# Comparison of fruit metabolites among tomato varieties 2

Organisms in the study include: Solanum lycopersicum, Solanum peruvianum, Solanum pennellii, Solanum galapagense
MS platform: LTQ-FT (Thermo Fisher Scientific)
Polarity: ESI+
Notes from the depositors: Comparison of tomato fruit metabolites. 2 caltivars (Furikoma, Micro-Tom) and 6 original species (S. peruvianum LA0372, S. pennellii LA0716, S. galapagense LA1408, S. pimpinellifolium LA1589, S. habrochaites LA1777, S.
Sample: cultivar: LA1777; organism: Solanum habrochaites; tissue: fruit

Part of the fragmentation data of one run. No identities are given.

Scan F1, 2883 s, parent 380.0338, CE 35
strong (>30%): 311.9117

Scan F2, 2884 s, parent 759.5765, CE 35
strong (>30%): 455.3973 503.3549 599.3002
medium (5-30%): 271.3224 281.2818 342.0716 428.7421 458.3842 496.4100 499.3321 502.2928 587.3401 600.7570 639.0633 718.4255 740.9784

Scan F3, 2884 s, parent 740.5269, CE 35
strong (>30%): 599.3911

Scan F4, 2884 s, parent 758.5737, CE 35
strong (>30%): 478.1486 496.3252 497.3689 502.3870
medium (5-30%): 251.2855 281.1151 317.3918 325.1920 413.9888 487.5122 510.5435 572.2714 573.4336 575.4136 616.5281 632.3192 739.3077 740.9443

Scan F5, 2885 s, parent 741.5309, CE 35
strong (>30%): 600.3567

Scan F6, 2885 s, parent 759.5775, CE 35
strong (>30%): 478.1568 479.1930 496.3726 497.3036 502.2074 503.2267 574.3220 599.7228 639.1862 737.9582
medium (5-30%): 319.2576 327.2542 455.2461 489.1189 504.0538 520.8996 703.4670 740.5010

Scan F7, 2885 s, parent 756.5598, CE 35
strong (>30%): 478.3323 500.5004 502.4092 615.4485
medium (5-30%): 317.1761 334.2645 334.8670 339.2939 462.4109 476.4152 496.5980 499.5272 514.1583 571.7123 573.4702 702.4202 703.1481 711.6234

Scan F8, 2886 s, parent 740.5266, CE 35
strong (>30%): 599.4040

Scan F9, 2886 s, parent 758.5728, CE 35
strong (>30%): 478.1948 496.3922 502.4010 520.4260 573.3979 740.4814
medium (5-30%): 281.0196 322.9979 431.6669 446.2701 478.7979 500.0827 519.4274 574.5070 609.6652 617.6743 660.3035 725.8260

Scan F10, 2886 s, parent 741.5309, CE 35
strong (>30%): 600.5425
medium (5-30%): 599.5663

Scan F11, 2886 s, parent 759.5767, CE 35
strong (>30%): 284.3399 419.4251 478.5225 479.4069 496.2153 497.4120 502.2910 549.0265 574.5540 575.5611 588.4417 596.2454 598.8182 599.5771 618.6428 696.5546 740.4254
medium (5-30%): 504.2313

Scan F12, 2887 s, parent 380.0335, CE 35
strong (>30%): 311.9521

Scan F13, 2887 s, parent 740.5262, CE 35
strong (>30%): 599.3884

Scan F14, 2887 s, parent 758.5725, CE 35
strong (>30%): 478.5336 502.4017
medium (5-30%): 248.8542 301.0652 414.7620 479.3843 496.2925 500.5123 573.2980 575.9488 598.3784 617.5881 629.1004 740.7759
weak (<5%): 277.0809 283.1320 523.5398 697.6254

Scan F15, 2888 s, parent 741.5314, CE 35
strong (>30%): 600.5022
medium (5-30%): 599.5794

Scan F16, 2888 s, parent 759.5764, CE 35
strong (>30%): 478.2063 496.2816 502.3068 503.5259 740.5749
medium (5-30%): 331.1798 443.2659 446.3864 455.1129 460.2589 479.2686 497.3387 595.2370 599.3836 604.5412 661.4822 674.3875 743.7048

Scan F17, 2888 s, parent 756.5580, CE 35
strong (>30%): 478.2692 496.4966 499.5971 500.4645 501.3215 615.4673 726.0630
medium (5-30%): 317.2092 419.2537 494.2787 502.1847 521.5770 571.6521 573.6287 590.5569 600.5853 653.6407 660.9784

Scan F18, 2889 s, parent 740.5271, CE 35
strong (>30%): 599.3724

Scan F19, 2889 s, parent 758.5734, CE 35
strong (>30%): 478.6577 496.3785 502.4136
medium (5-30%): 281.3094 341.1802 355.0373 501.5124 503.4958 519.8626 520.4814 547.3301 573.4841 575.6424 617.6554 739.5004
weak (<5%): 697.1514

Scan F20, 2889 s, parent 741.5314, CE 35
strong (>30%): 600.5220
medium (5-30%): 599.5620

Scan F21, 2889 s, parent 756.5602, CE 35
strong (>30%): 476.0490 478.2590 488.8895 500.2787 502.5799 520.3613 578.3903 615.1778 625.4470 717.6111
medium (5-30%): 317.2591 450.5204 496.7529 545.4950 573.4041 597.4605 598.7521 630.1606

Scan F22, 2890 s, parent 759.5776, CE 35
strong (>30%): 402.2581 455.1411 478.4337 502.3317 503.3089 576.4299 596.2830 599.2551
medium (5-30%): 456.2442 479.4361 494.7173 495.8007 497.5064 521.0420 619.2544 638.9573 669.0247 739.3598

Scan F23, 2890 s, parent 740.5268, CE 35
strong (>30%): 599.4739

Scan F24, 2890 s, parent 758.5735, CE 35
strong (>30%): 478.4014 496.2120 502.0424 519.9630
medium (5-30%): 311.1445 327.3083 399.3165 479.3595 497.3130 502.6628 520.5646 575.5901 643.6542 661.3904 714.4349
weak (<5%): 297.1413 484.3250

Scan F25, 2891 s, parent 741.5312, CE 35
strong (>30%): 600.3470

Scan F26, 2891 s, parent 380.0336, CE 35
strong (>30%): 311.9642

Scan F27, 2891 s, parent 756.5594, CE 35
strong (>30%): 469.3159 496.2748 500.2490 601.4402 615.5101 738.4943
medium (5-30%): 441.3040 476.1858 478.0880 499.4980 520.1606 544.2816 573.4549 593.1476 658.2455 665.2199 689.3756 700.7691

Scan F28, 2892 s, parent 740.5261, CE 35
strong (>30%): 599.3558

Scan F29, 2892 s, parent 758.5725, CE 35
strong (>30%): 477.3540 496.3631 502.3032 520.1599
medium (5-30%): 265.1227 281.2103 282.9879 478.4188 479.4801 480.7933 562.4623 573.7284 575.2390 599.6354 617.4860 623.3304 739.3016 739.9263

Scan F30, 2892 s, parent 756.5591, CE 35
strong (>30%): 496.4802 499.5747 500.4523 615.3771 739.6758 741.3664
medium (5-30%): 323.2344 429.3241 477.4860 567.8463 575.0729 578.6389 601.3588 658.5285 693.4111 695.5049 734.3765 737.7213

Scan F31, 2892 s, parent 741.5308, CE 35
strong (>30%): 600.4894
medium (5-30%): 599.3856

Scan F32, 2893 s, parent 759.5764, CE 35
strong (>30%): 478.3073 496.2450 502.3813 503.3914
medium (5-30%): 249.0328 281.0527 479.2983 497.2065 532.4820 539.2437 574.2661 575.4575 598.8063 741.6041
weak (<5%): 422.3152 500.1617 521.5202 685.4880

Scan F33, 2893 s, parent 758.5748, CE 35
strong (>30%): 478.4523 496.2390 502.3429
medium (5-30%): 320.0560 341.3554 497.0834 500.4907 518.2399 573.4081 616.5446 617.2039 670.6188 742.6234
weak (<5%): 281.2068 487.0738

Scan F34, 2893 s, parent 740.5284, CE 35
strong (>30%): 599.4062

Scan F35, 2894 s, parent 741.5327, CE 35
strong (>30%): 599.5441 600.4680

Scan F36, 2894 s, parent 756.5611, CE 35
strong (>30%): 478.6864 496.3537 500.4441 573.5853 615.6242
medium (5-30%): 476.4209 477.9684 493.2563 494.4106 518.4623 614.9698 655.4985 699.6097 701.5489 713.2936 738.4676 740.5688

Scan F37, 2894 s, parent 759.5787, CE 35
strong (>30%): 281.1804 325.8187 451.0425 478.8229 496.2733 497.3663 502.3646 553.4146 575.7568 638.6213 741.3055
medium (5-30%): 422.2780 429.5165 467.2764 503.1001 503.7201 597.9796 727.1843

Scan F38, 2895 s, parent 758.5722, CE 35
strong (>30%): 496.3868 502.4005
medium (5-30%): 248.9568 281.2083 320.6973 341.2286 419.3857 423.3567 443.2990 479.3920 520.2431 573.1599 575.4739 597.7432 617.7789 740.1674
weak (<5%): 250.7369 501.2653

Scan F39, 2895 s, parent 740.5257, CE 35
strong (>30%): 599.4068

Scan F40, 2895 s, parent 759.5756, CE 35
strong (>30%): 406.4026 438.8293 448.8940 478.4628 497.5237 503.3050 549.3509 559.5612 564.3463 608.4578 741.3898
medium (5-30%): 281.1909 341.1379 479.3497 483.3324 533.0604 576.6101 740.6474

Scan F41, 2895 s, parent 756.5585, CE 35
strong (>30%): 478.4390 496.3429 500.2139 573.4426 615.3915
medium (5-30%): 270.7027 384.0052 476.1346 494.4636 591.5421 597.3103 697.5702 720.6635 738.2899

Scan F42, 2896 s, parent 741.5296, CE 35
strong (>30%): 600.4330
medium (5-30%): 599.5819

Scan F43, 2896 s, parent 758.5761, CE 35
strong (>30%): 478.2800 502.5728 520.0280 573.5872 575.2989
medium (5-30%): 330.0378 341.1592 414.4988 475.3088 496.6079 518.9727 617.7217 688.0141

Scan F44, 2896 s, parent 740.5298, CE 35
strong (>30%): 599.3520

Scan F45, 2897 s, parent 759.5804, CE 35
strong (>30%): 281.1393 478.4552 496.2603 497.2592 503.4247 639.4790 723.6392
medium (5-30%): 320.3152 327.1877 342.0863 410.8785 428.9193 479.3318 501.9708 574.3206 576.5640 586.7361 615.6819

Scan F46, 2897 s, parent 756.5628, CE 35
strong (>30%): 496.4094 500.2853 615.4749
medium (5-30%): 476.2072 478.2656 497.2533 499.2144 519.5887 592.3660 599.4020 601.6917 627.9016 658.4202 681.7907 712.4162
weak (<5%): 472.3932 508.4935 738.1761

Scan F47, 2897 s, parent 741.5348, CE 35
strong (>30%): 600.4137
medium (5-30%): 599.5184

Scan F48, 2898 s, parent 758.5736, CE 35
strong (>30%): 478.1666 496.3696 502.4944 573.2842 575.5202
medium (5-30%): 281.2085 428.7099 441.1936 446.1965 480.3580 501.5198 574.5303 660.5561 675.7646
weak (<5%): 267.0787 414.2206 520.4947

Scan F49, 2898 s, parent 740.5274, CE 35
strong (>30%): 599.3773

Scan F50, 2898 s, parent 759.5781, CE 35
strong (>30%): 282.1703 437.8453 455.4282 469.4042 478.5292 479.3996 496.1078 497.3687 500.4806 502.5258 503.3907 576.5074 618.4131
medium (5-30%): 319.1064 443.3222 467.4461 565.4023 599.1272

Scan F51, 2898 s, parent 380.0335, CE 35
strong (>30%): 311.9908

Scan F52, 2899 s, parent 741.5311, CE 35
strong (>30%): 600.4230
medium (5-30%): 599.5172

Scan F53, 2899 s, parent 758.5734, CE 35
strong (>30%): 496.4287 502.4427 557.7599 573.3967 640.1793 726.9160
medium (5-30%): 265.0740 280.9936 500.7381 520.4250 597.6324 722.4455 741.3819 749.3924

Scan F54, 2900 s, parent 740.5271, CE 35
strong (>30%): 599.3486

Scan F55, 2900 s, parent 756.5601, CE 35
strong (>30%): 496.3051 500.1879 594.4775 615.7648
medium (5-30%): 283.3163 371.1135 446.4013 502.2736 567.9532 573.4796 575.8969 601.5134 603.4236 611.2912 614.5334 697.1276 714.1558 739.7667

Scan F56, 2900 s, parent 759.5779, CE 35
strong (>30%): 281.1719 467.5002 478.4466 496.1447 502.4014 503.4656 598.1337
medium (5-30%): 341.2484 479.2352 496.9111 497.5426 505.3921 520.3941 521.2632 574.5941 618.3458 661.5262 703.0863

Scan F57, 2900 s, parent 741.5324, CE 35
strong (>30%): 600.4476
medium (5-30%): 599.5756

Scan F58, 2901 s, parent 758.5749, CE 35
strong (>30%): 478.3812 496.4420
medium (5-30%): 296.6896 453.2808 479.1661 497.4294 501.3828 502.3442 509.4844 573.2828 574.6765 616.7361 629.5850
weak (<5%): 354.9455 598.9958 617.4646

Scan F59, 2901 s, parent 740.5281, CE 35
strong (>30%): 599.3870

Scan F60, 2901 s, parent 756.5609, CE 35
strong (>30%): 496.5056 554.7283 615.6322
medium (5-30%): 311.1979 478.1349 478.8137 494.2611 499.4842 500.3449 501.8740 520.7654 555.4554 563.4271 599.4157 630.5922 679.7861 739.3108 740.4977

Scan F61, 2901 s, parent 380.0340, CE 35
strong (>30%): 311.9572

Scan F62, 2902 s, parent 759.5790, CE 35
strong (>30%): 478.4355 496.2859 502.4283 503.4357 723.5649
medium (5-30%): 281.9491 319.1884 321.0885 331.3502 356.1233 489.3695 520.2542 575.4678 598.4625 599.2338 699.4136 724.4365 739.1509

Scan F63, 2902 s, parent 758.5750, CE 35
strong (>30%): 478.4172 479.3862 496.4424 502.1594
medium (5-30%): 280.7656 393.3067 497.4628 500.5157 573.5065 575.5365 620.2596 712.4720 741.9581
weak (<5%): 340.9469

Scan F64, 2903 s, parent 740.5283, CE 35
strong (>30%): 599.3708

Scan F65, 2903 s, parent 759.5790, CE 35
strong (>30%): 478.4353 496.3273 497.3780 502.4119 520.2725 599.2667 741.6403
medium (5-30%): 254.9579 327.0613 412.9641 430.4717 443.3447 479.4966 503.3677 562.9147 575.0811 583.4744 587.5756

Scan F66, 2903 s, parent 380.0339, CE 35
strong (>30%): 311.9413

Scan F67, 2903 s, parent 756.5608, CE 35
strong (>30%): 478.3566 496.4625 500.4282 615.2928 628.1611 654.5204
medium (5-30%): 272.0728 317.1420 387.1169 441.2670 495.8444 573.4133 579.2811 599.7373 696.8370 737.8773 739.5887 740.8146

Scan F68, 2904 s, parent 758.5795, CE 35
strong (>30%): 496.3839 502.3398 573.7323
medium (5-30%): 281.1171 320.3513 442.2670 460.3815 497.4868 500.3694 575.4556 641.2707 660.8943

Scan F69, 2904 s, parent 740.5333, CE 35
strong (>30%): 599.3873

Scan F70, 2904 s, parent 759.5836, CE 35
strong (>30%): 478.1195 496.3837 502.5386 503.3977 575.4686 741.6317
medium (5-30%): 317.3082 469.3986 479.3071 480.4141 483.0452 497.6948 520.3372 521.3524 525.6975 599.5417 646.3698 697.5054

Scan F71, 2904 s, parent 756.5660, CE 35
strong (>30%): 478.5025 496.5092 500.3182 615.5773
medium (5-30%): 317.2554 499.3189 501.3777 544.1564 573.3289 581.8301 601.5263 655.3436 699.9496 712.3129 721.1323 739.3217 746.9236 748.5162

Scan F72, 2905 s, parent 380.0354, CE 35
strong (>30%): 311.9413

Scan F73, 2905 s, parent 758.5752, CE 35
strong (>30%): 478.0039 496.3218 502.2972 520.2326 597.5739
medium (5-30%): 251.0310 314.1731 351.3606 428.9700 454.1948 456.2717 501.1476 573.6665 574.6340 599.5847 636.7409 638.2324 739.7220

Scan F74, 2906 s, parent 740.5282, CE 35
strong (>30%): 599.4094
